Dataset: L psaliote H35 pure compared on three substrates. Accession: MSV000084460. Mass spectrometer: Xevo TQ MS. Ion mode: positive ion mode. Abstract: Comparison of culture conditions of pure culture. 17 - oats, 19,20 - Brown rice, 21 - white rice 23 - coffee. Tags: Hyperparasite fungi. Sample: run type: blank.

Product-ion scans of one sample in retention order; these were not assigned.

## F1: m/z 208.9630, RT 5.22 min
strong (>30%): 96.9612 126.9607 128.9504 181.0999
medium (5-30%): 84.9590 100.9557 113.9821 117.9645 129.0049 141.9565 149.9541 162.0323 164.9277 167.9971 168.9678 170.9948 181.0360 194.1099

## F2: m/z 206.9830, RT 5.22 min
strong (>30%): 96.9619 98.9619 115.9622 124.9645 126.9625 128.9523 142.9803 179.0881
medium (5-30%): 108.9612 109.9609 139.9992 153.0305 163.1298 165.0058 165.9956 166.9977 185.1404 193.1044

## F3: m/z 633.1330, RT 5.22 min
strong (>30%): 352.9756 352.9958 353.9739 367.0420 426.9952 511.1956 573.0527 575.0601 591.0688 619.0645 620.0648
medium (5-30%): 354.9745 368.0392 443.0225 473.1596 502.0301 503.0271 514.6797

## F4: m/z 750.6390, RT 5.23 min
strong (>30%): 470.3812 488.3960 489.3867 498.3828
medium (5-30%): 169.0197 262.2510 498.3634 533.0327 553.7949 555.6508 556.5161 563.0257 570.5794 586.3627 613.8204 644.6810 691.3386 706.8414

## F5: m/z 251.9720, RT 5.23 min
strong (>30%): 192.9797 210.9928
medium (5-30%): 193.9634 193.9789 194.9590 194.9761 195.1197 197.1328 201.0494 209.1376 210.0201 210.9799 211.9877 212.0192 212.9701 228.9990
weak (<5%): 84.9351 155.0867

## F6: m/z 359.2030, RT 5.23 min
strong (>30%): 317.1055 341.0223
medium (5-30%): 210.8805 236.9719 280.1216 302.0831 309.0275 317.0353 317.0522 318.0133 318.0398 318.0554 318.1032 319.1064 326.9652 342.0133 342.0289 343.0158

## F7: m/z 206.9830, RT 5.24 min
strong (>30%): 96.9602 115.9637 124.9683
medium (5-30%): 97.9554 98.9608 99.9511 108.9642 126.9563 126.9714 128.9531 148.0904 152.0683 165.0678 165.9951 167.0792 181.0990 193.0991 194.1105

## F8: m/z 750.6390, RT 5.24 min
strong (>30%): 470.3746 480.3742 488.3947 499.3891
medium (5-30%): 236.1445 236.1571 459.0494 460.1665 472.3964 489.3959 498.3732 613.0031 614.7155 642.7454 652.2703 676.3483 682.5275 709.3620

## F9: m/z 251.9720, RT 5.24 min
strong (>30%): 192.9798 210.9899
medium (5-30%): 193.9831 194.9584 194.9763 195.1182 210.0156 211.0840 211.9902 212.9731 229.0026
weak (<5%): 81.0712 157.1001 171.1168 183.1178 192.0036 209.1291 212.9887

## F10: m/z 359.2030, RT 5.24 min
strong (>30%): 341.0167 342.0212
medium (5-30%): 179.0175 217.8622 219.8607 281.1259 307.7208 310.0300 317.0225 317.0431 317.1073 318.0190 318.0408 319.0419 321.1491 326.9696 343.0250 344.0152

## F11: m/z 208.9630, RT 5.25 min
strong (>30%): 85.9462 96.9564 96.9647 108.9600 114.9502 124.9909 126.9597 128.9510 155.0887 169.1015 179.0822
medium (5-30%): 84.9607 117.9594 136.9660 153.0695 167.9979 181.1037 183.1172

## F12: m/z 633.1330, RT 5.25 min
strong (>30%): 367.0310 368.0231 426.9969 475.1684 501.0200 573.0627 619.0581 620.0618
medium (5-30%): 350.9561 357.0696 359.0571 379.0580 476.1880 551.1577 589.0969 591.0587 618.0605 621.0626

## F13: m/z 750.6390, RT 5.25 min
strong (>30%): 488.3923
medium (5-30%): 245.2253 252.1919 355.2043 470.3872 480.3748 498.3734 498.3984 499.3723 525.3083 557.5359 595.7625 600.9068 602.3177 642.1452 651.2668 690.7529 698.3029

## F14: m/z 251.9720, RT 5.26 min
strong (>30%): 192.9804 193.9808 210.9904
medium (5-30%): 194.9556 194.9745 195.1219 210.0335 211.0118 211.9932 212.9692 212.9945 237.1642
weak (<5%): 143.0825 169.1022 196.8936 201.0484 209.8826 210.0131

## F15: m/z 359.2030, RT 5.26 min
strong (>30%): 317.0444 341.0175 342.0110 343.0136
medium (5-30%): 73.0463 217.8613 235.9677 236.9675 277.9838 309.0204 310.0301 317.0189 317.1052 321.1357 321.1549 324.9897 326.9542 326.9703

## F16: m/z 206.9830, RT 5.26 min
strong (>30%): 96.9618 98.9606 115.9641 117.9634 124.9587 124.9687 126.9609 128.9515 165.9905 166.9949 167.9795 192.0922
medium (5-30%): 94.9655 100.9568 125.9664 164.0867 180.0852 181.0966

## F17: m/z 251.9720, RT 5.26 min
strong (>30%): 192.9803 193.9808 210.9903
medium (5-30%): 157.1016 193.9908 194.9596 194.9800 195.1143 195.9678 211.9952 212.9700 229.0044 237.1637
weak (<5%): 181.1028 202.0546 210.0326 210.1355 237.1530

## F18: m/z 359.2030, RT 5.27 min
strong (>30%): 317.0507 318.0464 341.0188
medium (5-30%): 237.0568 260.8399 270.0103 277.0908 309.0329 310.0210 317.0229 318.1909 324.9900 326.9590 326.9774 342.0142 342.9978 343.0161 344.0175

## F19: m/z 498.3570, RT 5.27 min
strong (>30%): 236.1487 480.3683 481.3709
medium (5-30%): 237.1522 482.3779
weak (<5%): 144.1028 160.0766 238.1544 482.4024

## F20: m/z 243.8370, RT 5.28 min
strong (>30%): 207.0356
medium (5-30%): 114.9484 128.9792 134.1124 149.1309 158.0869 161.9827 162.8764 162.9099 165.9490 189.0217 201.0219 203.0892 204.0335 204.0854 205.9376 207.0235 225.0400

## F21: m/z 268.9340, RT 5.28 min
strong (>30%): 137.9638 140.8703 171.8546 180.8736 184.8637 188.9184 193.9765 204.9678 212.8895 213.8851 225.8669 228.2402 229.2344 230.1424 247.0804 251.1696 253.1950 254.1432

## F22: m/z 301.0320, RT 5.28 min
strong (>30%): 171.8567 172.8594 189.8643 282.0509 283.0473
medium (5-30%): 147.8744 171.8460 173.8724 175.8644 201.8855 217.8641 217.8864 218.8647 219.8629 219.8824 266.9958 268.9816 284.0561

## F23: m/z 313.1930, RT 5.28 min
strong (>30%): 93.0679 123.1157 144.8674 172.8677 184.8625 185.8641 186.8589 213.8628 215.8663 229.8623 230.8581 230.8735 232.8703 234.8596 254.8841 268.9825 270.9607 313.1898

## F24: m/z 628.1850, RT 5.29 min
strong (>30%): 281.0518 355.0702 356.0687
medium (5-30%): 207.0317 223.0634 266.9974 282.0545 341.0181 357.0685 371.1010 372.1035 429.0911
weak (<5%): 225.0419 267.9979 268.9997 342.0267 430.0871 542.1755

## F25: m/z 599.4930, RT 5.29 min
strong (>30%): 97.0704 124.0741 139.1197 263.2407 281.0585 299.9848 349.1456 352.9068 359.0621 385.9604 391.1310 402.9835 413.4563 488.2010 491.3787 543.4650 561.3083 562.0445

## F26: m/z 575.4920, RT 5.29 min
strong (>30%): 259.0554 266.9990 281.0462 281.0725 301.0760 355.0703 356.0651 408.2584 415.0475 450.2990 518.1748 559.3601 563.7645
medium (5-30%): 109.1040 170.9906 420.7780 451.2565 467.8068

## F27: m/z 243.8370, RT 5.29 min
strong (>30%): 207.0327
medium (5-30%): 144.8673 159.9914 160.9286 162.9507 170.8950 185.8942 202.9949 209.0136 225.0454 232.1274
weak (<5%): 162.0006 162.9158 180.9968 204.0086 204.0482 217.2005 229.0469

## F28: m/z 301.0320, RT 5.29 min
strong (>30%): 171.8539 172.8615 189.8650 282.0519 283.0483
medium (5-30%): 128.8721 173.8636 175.8708 190.8709 217.8596 217.8767 217.8880 218.8642 219.8630 219.8799 253.0084 268.9817 284.0512

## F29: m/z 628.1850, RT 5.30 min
strong (>30%): 355.0687 356.0684
medium (5-30%): 73.0463 207.0337 223.0647 266.9980 267.9959 281.0504 282.0532 341.0165 342.0203 343.0169 357.0708 371.1028 429.0882 430.0861
weak (<5%): 149.0442 358.0705

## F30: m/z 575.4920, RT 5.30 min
strong (>30%): 221.0828 262.2538 263.2457 355.0627 356.0669 449.0877 478.3946 536.1982 558.0947
medium (5-30%): 261.1255 267.0014 277.2133 286.0658 301.0716 450.2751 488.8846 518.1702 537.0758

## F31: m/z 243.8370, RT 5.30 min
strong (>30%): 207.0318
medium (5-30%): 124.0843 157.9893 163.9920 187.0224 189.0884 207.0453 212.1216 225.0459
weak (<5%): 121.8952 124.9693 182.0174 186.8956 190.8999 203.9972 205.0570 206.1100 210.9885

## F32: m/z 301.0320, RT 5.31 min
strong (>30%): 172.8605 189.8630 282.0499 283.0517
medium (5-30%): 128.8709 171.8558 173.8677 174.8766 175.8661 190.8696 217.8603 217.8808 217.8957 218.8654 219.8788 266.9978 268.9781 284.0497

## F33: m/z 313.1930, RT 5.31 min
strong (>30%): 135.9987 172.8598 184.8639 185.8591 186.8601 213.8644 215.8674 230.8636 254.9416 267.0004 269.9854 270.9717
medium (5-30%): 229.8613 231.8720 234.8561 256.8925 268.9718 286.3027

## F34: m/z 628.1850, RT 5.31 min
strong (>30%): 355.0711 356.0718
medium (5-30%): 207.0322 223.0646 266.9988 268.9966 281.0497 282.0523 283.0581 341.0177 342.0193 357.0682 371.1040 429.0847
weak (<5%): 73.0478 267.9988 343.0138 372.1004

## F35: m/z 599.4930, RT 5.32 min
strong (>30%): 599.4999
medium (5-30%): 82.0720 173.1203 176.1263 270.9237 319.2638 420.1077 420.1971 470.2302 472.8196 477.2380 516.3041 519.6564 528.4838 557.3097 580.7283 583.6953
weak (<5%): 185.0741

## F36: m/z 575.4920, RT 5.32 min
strong (>30%): 281.0541 355.0736
medium (5-30%): 147.0647 162.9953 221.0858 292.0641 301.0765 355.0587 356.0496 356.0699 364.0518 400.2163 415.0423 450.2773 502.0750 517.8971 518.1755 536.1927

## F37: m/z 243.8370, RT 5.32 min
strong (>30%): 207.0331
medium (5-30%): 162.9166 165.8653 185.1285 191.0002 204.0331 204.9145 209.0138 225.0373 225.0540
weak (<5%): 94.9669 118.9470 160.9791 164.9999 174.9895 184.1210 203.9996 229.1143

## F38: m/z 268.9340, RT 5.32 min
strong (>30%): 137.9637 146.1669 159.1229 171.8524 182.8733 183.1122 184.8648 189.1125 191.0011 210.9850 212.8787 213.8847 225.8676 228.2302 230.8644 231.1229 248.0167 266.8917

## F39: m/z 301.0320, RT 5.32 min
strong (>30%): 172.8618 189.8651 268.9836 282.0513 283.0493
medium (5-30%): 117.9605 131.8794 171.8553 173.8691 190.8686 212.8795 217.8592 217.8848 218.8633 219.8576 266.9977 268.9648 269.9772

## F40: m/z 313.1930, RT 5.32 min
strong (>30%): 141.9895 172.8613 184.8642 213.8567 213.8687 215.8648 229.8570 230.8704 232.8672 247.8591 268.9680 270.9639 270.9845
medium (5-30%): 231.8586 233.8502 235.0679 245.0334 269.9825

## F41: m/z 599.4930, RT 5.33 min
strong (>30%): 121.0947 165.0464 175.1492 235.1464 281.0468 363.0635 407.8609 448.1493 475.7515 477.0332 478.0064 478.4395 494.2401 519.2644 520.2167 527.4673 560.4437 578.3493

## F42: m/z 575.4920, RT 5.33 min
strong (>30%): 221.0890 355.0662 356.0677
medium (5-30%): 107.0840 129.0719 268.9486 302.1338 357.0668 419.1573 445.0923 451.7029 452.1840 475.0021 500.2061 514.7158 519.1331 535.1848 542.0532

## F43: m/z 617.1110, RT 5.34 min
strong (>30%): 617.1197
medium (5-30%): 599.5103
weak (<5%): 67.0536 83.0845 133.0862 227.0385 283.0531 337.2824 468.3962 479.1259 479.4970 527.1034 537.3224 537.4556 575.4125 587.9872 598.3568 600.5084

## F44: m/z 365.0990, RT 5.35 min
strong (>30%): 326.9667
medium (5-30%): 226.8729 285.0978 324.9883 325.9840 327.9669
weak (<5%): 242.7912 284.9324 285.8324 286.1060 292.0495 315.0186 316.0121 317.0144 324.1555 325.0347 326.1053 327.0751

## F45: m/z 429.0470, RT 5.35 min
strong (>30%): 165.0903 326.9709 341.0180 342.0209 415.0337
medium (5-30%): 147.0721 149.0978 163.1142 191.1045 205.1205 285.9353 324.9831 343.0178 359.0258 385.0958 390.1509 410.2644
weak (<5%): 287.8234

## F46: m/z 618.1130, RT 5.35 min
strong (>30%): 618.1191
weak (<5%): 69.0686 109.1034 123.1209 149.1263 336.2958 337.2695 339.2881 503.6863 518.2782 567.2311 573.1133 573.2496 575.2639 587.9147 589.8689 599.4941 599.5130

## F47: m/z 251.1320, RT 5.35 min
strong (>30%): 192.9802 210.9915
medium (5-30%): 190.9983 193.9800 194.9589 194.9776 209.0105 209.0308 211.9913 229.0025
weak (<5%): 167.8603 192.0026 195.1181 201.0454 210.0098 210.0232 212.9691 212.9937

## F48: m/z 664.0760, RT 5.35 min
strong (>30%): 649.0571 664.0802
medium (5-30%): 299.7973 352.9656 427.0000 427.9945 442.0237 501.0182 502.0067 607.3928 608.3998 632.3260 635.0133 650.0464 650.0673 651.0186 651.0544 652.0594

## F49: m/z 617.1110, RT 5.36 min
strong (>30%): 168.1972 263.2358 283.0470 284.0405 428.4568 493.2544 529.9334 576.1937 577.0759 599.4951
medium (5-30%): 149.1300 336.2910 409.4844 473.3621 493.3295 540.6115 543.4657 575.4324

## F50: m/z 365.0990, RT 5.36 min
strong (>30%): 326.9640
medium (5-30%): 226.8751 242.7981 285.1079 316.0180 317.0112 324.9859 325.9918 327.0737 327.9605 327.9792
weak (<5%): 283.1031 285.9086 294.9674 315.0187 324.1657 325.9781 344.9792

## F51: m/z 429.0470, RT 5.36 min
strong (>30%): 165.0898 341.0187 342.0226
medium (5-30%): 137.1497 149.0404 191.1069 205.1116 205.1223 233.1503 272.7881 275.1933 303.7945 319.1865 326.9665 343.0147 345.2624 351.3626 415.0479

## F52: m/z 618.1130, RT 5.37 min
strong (>30%): 618.1193
weak (<5%): 81.0713 154.9849 337.2799 351.1572 352.9909 448.3874 457.1388 469.0322 493.2008 525.4642 534.5591 537.1965 539.2285 549.6290 574.6260 577.4344 582.7601

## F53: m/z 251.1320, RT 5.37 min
strong (>30%): 192.9805 210.9902
medium (5-30%): 191.0029 193.9815 194.9607 194.9799 201.0457 209.0108 209.0313 211.9876 212.9843 229.0009
weak (<5%): 195.1159 209.1321 210.0147 212.0007 227.0200 237.1663

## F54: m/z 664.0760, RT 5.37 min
strong (>30%): 649.0497 650.0536 664.0795
medium (5-30%): 287.0876 352.9816 386.9625 424.9938 426.9996 427.9978 428.9977 443.0278 501.0154 551.3294 580.8624 607.3920 608.4047 651.0526 652.0638

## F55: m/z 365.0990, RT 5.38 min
strong (>30%): 326.9642
medium (5-30%): 226.8745 285.1012 315.0148 316.0183 323.1838 324.9767 324.9939 327.0659 327.9636
weak (<5%): 180.8711 224.8847 267.8983 282.1258 323.1604 327.0829 327.1490 344.9833

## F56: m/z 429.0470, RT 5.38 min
strong (>30%): 165.0907 326.9664 341.0184 342.0127
medium (5-30%): 160.0958 163.1142 166.0953 191.1052 219.1395 233.1595 267.1589 289.2188 319.1945 343.0114 343.0282 363.9745 411.3646 415.0287

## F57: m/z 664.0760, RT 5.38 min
strong (>30%): 649.0591 664.0815
medium (5-30%): 105.0686 352.9796 425.0125 426.9992 428.9848 436.7234 501.0161 502.0259 551.3208 552.3347 607.3909 650.0389 650.0689 651.0524 652.0519 654.3510

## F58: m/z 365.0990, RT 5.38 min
strong (>30%): 326.9674
medium (5-30%): 226.8714 277.9919 285.1038 315.0146 316.0225 317.0154 323.1891 324.1813 324.9747 324.9931 325.0378 326.1343 327.0901 327.9651 328.0834
weak (<5%): 281.0460 325.9799

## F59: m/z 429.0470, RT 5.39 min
strong (>30%): 149.0950 165.0904 205.1238 326.9638 341.0157 415.0357
medium (5-30%): 149.0470 163.1059 175.1084 201.1178 233.1387 324.9834 329.0117 342.0287 343.0144 349.9839 363.9826 371.9874

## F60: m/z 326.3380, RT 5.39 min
strong (>30%): 215.8893 243.8853 245.8807 268.9798 269.9814 285.1007
medium (5-30%): 98.9608 202.8573 204.8537 216.8914 217.8870 218.8840 244.8851 246.8633 266.9987 267.9999 270.9712 285.0359
